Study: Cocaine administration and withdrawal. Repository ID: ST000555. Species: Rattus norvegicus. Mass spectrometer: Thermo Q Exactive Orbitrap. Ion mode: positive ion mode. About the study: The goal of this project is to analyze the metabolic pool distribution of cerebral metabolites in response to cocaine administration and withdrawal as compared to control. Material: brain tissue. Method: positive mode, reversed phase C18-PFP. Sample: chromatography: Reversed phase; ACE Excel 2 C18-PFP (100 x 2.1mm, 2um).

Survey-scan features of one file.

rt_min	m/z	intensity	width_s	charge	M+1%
0.52	444.1	3.3e4	4	-	-
0.53	164.3	7.9e4	4	-	-
0.53	308.3	5.0e4	3	-	-
0.53	655.6	2.7e4	2	-	-
0.54	194.8	1.0e5	4	-	-
0.54	248.9	6.3e4	3	-	-
0.54	402.6	6.1e4	3	-	-
0.54	192.9	3.8e4	3	-	-
0.54	249.9	3.6e4	4	-	-
0.54	515.9	3.3e4	6	-	-
0.54	282.8	3.2e4	4	-	-
0.54	494.2	3.1e4	5	-	-
0.54	381.6	3.0e4	2	-	-
0.54	624.5	3.0e4	4	-	-
0.54	288.8	2.8e4	3	-	-
0.54	267.1	2.6e4	2	-	-
0.54	318.6	2.6e4	3	-	-
0.54	547.5	2.5e4	2	-	-
0.54	262.0	2.5e4	4	-	-
0.54	235.8	5.4e4	4	-	-
0.54	303.6	4.9e4	2	-	-
0.54	473.3	4.9e4	3	-	-
0.54	515.0	4.0e4	3	-	-
0.54	472.1	3.9e4	4	-	-
0.54	286.7	3.8e4	4	-	-
0.54	417.8	3.2e4	3	-	-
0.54	431.1	3.1e4	3	-	-
0.54	529.9	3.0e4	5	-	-
0.54	507.1	3.0e4	3	-	-
0.54	457.8	2.9e4	2	-	-
0.54	495.4	2.9e4	4	-	-
0.54	256.0	2.8e4	3	-	-
0.54	352.5	2.7e4	3	-	-
0.54	190.1	2.6e4	3	-	-
0.54	642.1	2.6e4	3	-	-
0.54	771.9	2.5e4	3	-	-
0.54	348.4	2.4e4	4	-	-
0.54	257.0	2.4e4	4	-	-
0.55	233.9	8.9e4	4	-	-
0.55	251.1	6.7e4	3	-	-
0.55	401.6	6.2e4	4	-	-
0.55	516.2	5.4e4	2	1	48
0.55	437.6	5.2e4	2	-	-
0.55	262.8	4.5e4	4	-	-
0.55	514.0	4.3e4	4	-	-
0.55	695.9	4.1e4	4	-	-
0.55	438.5	3.9e4	3	-	-
0.55	543.5	3.9e4	2	-	-
0.55	468.8	3.5e4	2	-	-
0.55	231.0	3.4e4	4	-	-
0.55	615.2	3.3e4	3	-	-
0.55	485.7	3.0e4	4	-	-
0.55	466.4	2.9e4	3	-	-
0.55	487.9	2.8e4	3	-	-
0.55	510.1	2.8e4	5	1	45
0.55	658.8	2.8e4	2	-	-
0.55	557.4	2.8e4	1	-	-
0.55	545.5	2.7e4	3	-	-
0.55	534.9	2.6e4	4	-	-
0.55	239.1	2.6e4	4	-	-
0.55	333.6	2.5e4	2	-	-
0.55	796.7	2.4e4	2	-	-
0.56	400.6	9.2e4	3	-	-
0.56	161.1	6.7e4	4	-	-
0.56	162.3	6.2e4	4	-	-
0.56	254.7	6.0e4	3	-	-
0.56	184.2	5.7e4	3	-	-
0.56	247.9	5.0e4	4	-	-
0.56	332.6	4.3e4	3	-	-
0.56	437.1	3.7e4	4	-	-
0.56	204.2	3.2e4	5	-	-
0.56	429.5	3.0e4	3	-	-
0.56	416.8	2.7e4	3	-	-
0.56	486.1	2.6e4	2	-	-
0.56	587.5	2.5e4	2	-	-
0.56	252.1	2.5e4	4	-	-
0.56	446.5	2.4e4	2	-	-
0.56	265.1	5.5e4	3	-	-
0.56	306.6	4.7e4	4	-	-
0.56	643.1	4.6e4	1	-	-
0.56	459.5	4.0e4	3	-	-
0.56	500.7	3.8e4	2	-	-
0.56	302.9	3.6e4	2	-	-
0.56	571.8	3.2e4	3	-	-
0.56	595.5	2.8e4	5	-	-
0.56	477.4	2.5e4	3	-	-
0.56	598.5	2.5e4	3	-	-
0.56	674.9	2.4e4	3	-	-
0.56	878.6	2.4e4	5	-	-
0.57	215.1	9.0e4	2	-	-
0.57	300.9	5.2e4	2	-	-
0.57	414.0	4.5e4	3	-	-
0.57	428.8	3.9e4	5	-	-
0.57	237.0	3.3e4	5	-	-
0.57	483.2	3.2e4	3	-	-
0.57	285.1	2.9e4	2	-	-
0.57	302.0	2.7e4	8	-	-
0.57	658.0	2.6e4	3	-	-
0.57	473.0	2.5e4	4	-	-
0.57	550.8	2.4e4	3	-	-
0.59	489.0	3.7e4	2	-	-
0.59	80.3	3.0e4	5	-	-
0.59	540.8	2.9e4	4	-	-
0.59	298.3	2.5e4	4	-	-
0.59	388.7	2.5e4	5	-	-
0.59	171.0	9.7e4	3	-	-
0.59	159.1	6.7e4	3	-	-
0.59	624.9	2.9e4	4	-	-
0.59	608.7	2.7e4	2	-	-
0.60	578.0	4.8e4	3	-	-
0.60	458.8	4.2e4	3	-	-
0.60	778.4	3.1e4	5	-	-
0.60	968.5	2.9e4	2	-	-
0.60	767.7	2.7e4	3	-	-
0.61	410.9	1.0e5	2	-	-
0.61	85.1	8.5e4	3	-	-
0.61	594.8	7.2e4	3	-	-
0.61	782.4	7.0e4	1	-	-
0.61	678.7	6.7e4	4	1	59
0.61	462.7	6.5e4	3	-	-
0.61	223.1	6.1e4	7	-	-
0.61	814.7	6.0e4	4	-	-
0.61	512.8	6.0e4	3	-	-
0.61	714.8	5.9e4	2	1	66
0.61	610.7	5.8e4	3	-	-
0.61	310.8	5.7e4	3	-	-
0.61	798.5	5.5e4	3	-	-
0.61	394.8	5.4e4	2	-	-
0.61	109.1	5.0e4	3	-	-
0.61	664.9	5.0e4	3	1	47
0.61	687.8	4.8e4	3	1	64
0.61	542.9	4.7e4	3	-	-
0.61	444.7	4.5e4	2	-	-
0.61	596.6	4.3e4	3	-	-
0.61	530.8	4.2e4	2	-	-
0.61	967.1	3.9e4	5	-	-
0.61	261.0	3.9e4	2	-	-
0.61	200.2	3.9e4	3	-	-
0.61	632.8	3.7e4	4	-	-
0.61	826.8	3.6e4	3	-	-
0.61	748.2	3.6e4	4	-	-
0.61	227.1	3.4e4	1	-	-
0.61	657.1	3.1e4	4	-	-
0.61	877.5	3.0e4	3	-	-
0.61	765.8	3.0e4	4	-	-
0.61	81.2	2.8e4	3	-	-
0.61	268.1	2.6e4	3	-	-
0.61	764.8	2.6e4	4	-	-
0.61	888.1	2.4e4	5	-	-
0.61	243.0	1.1e5	2	-	-
0.61	442.8	1.0e5	2	-	-
0.61	546.7	9.6e4	2	-	-
0.61	478.8	9.6e4	2	1	24
0.61	662.6	9.1e4	3	1	47
0.61	526.8	8.5e4	3	-	-
0.61	646.7	8.5e4	3	1	45
0.61	698.5	7.0e4	2	-	-
0.61	375.0	7.0e4	2	-	-
0.61	193.1	6.9e4	3	-	-
0.61	519.8	6.0e4	3	-	-
0.61	451.9	5.9e4	2	1	40
0.61	730.6	5.8e4	4	1	67
0.61	619.7	5.6e4	2	-	-
0.61	671.9	5.5e4	6	-	-
0.61	496.8	5.4e4	2	-	-
0.61	435.9	5.4e4	2	-	-
0.61	580.7	5.4e4	2	1	54
0.61	367.9	5.2e4	1	-	-
0.61	596.8	5.2e4	4	1	50
0.61	594.1	5.2e4	3	-	-
0.61	648.6	5.1e4	3	-	-
0.61	800.4	5.1e4	3	1	64
0.61	603.8	4.8e4	3	-	-
0.61	664.5	4.8e4	4	1	49
0.61	562.0	4.6e4	2	-	-
0.61	564.8	4.5e4	3	-	-
0.61	746.6	4.4e4	3	-	-
0.61	293.0	4.4e4	5	-	-
0.61	732.8	4.2e4	4	-	-
0.61	830.7	4.2e4	3	-	-
0.61	755.5	4.1e4	3	-	-
0.61	97.1	3.9e4	3	-	-
0.61	360.8	3.8e4	4	-	-
0.61	901.7	3.8e4	2	1	91
0.61	612.8	3.8e4	5	-	-
0.61	750.6	3.7e4	3	-	-
0.61	763.0	3.7e4	6	-	-
0.61	898.0	3.5e4	2	1	82
0.61	467.9	3.5e4	5	-	-
0.61	947.9	3.3e4	4	-	-
0.61	637.3	3.0e4	4	-	-
0.61	636.0	2.8e4	4	-	-
0.61	932.7	2.8e4	4	-	-
0.61	881.3	2.7e4	3	-	-
0.61	700.4	2.7e4	4	-	-
0.61	582.2	2.6e4	3	-	-
0.61	749.5	2.6e4	6	-	-
0.61	791.5	2.6e4	4	-	-
0.61	958.5	2.6e4	2	-	-
0.61	309.2	2.6e4	5	-	-
